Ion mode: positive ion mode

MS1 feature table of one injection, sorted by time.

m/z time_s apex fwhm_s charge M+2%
448.710 1073 1.2e1 3 - -
254.916 1073 6.0e1 5 - -
133.927 1073 4.0e1 5 - -
214.897 1073 1.9e1 7 - -
313.812 1074 5.2e1 4 - -
174.956 1074 4.5e1 2 - -
360.796 1074 1.8e1 4 - -
350.788 1074 1.1e1 2 - -
358.813 1075 4.2e1 3 - -
203.977 1075 2.3e1 4 - -
112.959 1075 6.3e1 19 - -
137.991 1075 2.3e1 3 - -
175.952 1075 1.8e1 4 - -
100.507 1076 2.5e1 5 - -
127.968 1076 2.2e1 8 - -
111.519 1076 2.2e1 4 - -
171.994 1077 6.5e1 13 - -
300.896 1077 2.8e1 7 - -
296.859 1077 1.3e1 5 - -
126.963 1078 3.4e1 7 - -
187.959 1078 1.8e1 6 - -
102.013 1078 1.8e1 4 - -
263.869 1079 4.1e1 3 - -
117.935 1079 3.8e1 5 - -
115.968 1079 3.6e1 8 - -
110.520 1079 3.4e1 7 - -
146.974 1079 2.1e1 4 - -
131.934 1079 3.5e1 4 - -
273.891 1079 1.2e1 5 - -
256.891 1080 3.7e1 4 - -
276.898 1080 3.1e1 4 - -
136.459 1080 1.5e1 11 - -
259.887 1080 5.5e1 8 - -
109.023 1080 1.8e1 10 - -
318.792 1081 2.5e1 4 - -
597.643 1081 1.9e1 5 - -
176.967 1081 1.4e1 5 - -
143.960 1081 3.1e1 3 - -
144.981 1081 2.5e1 4 - -
525.709 1081 1.8e1 3 - -
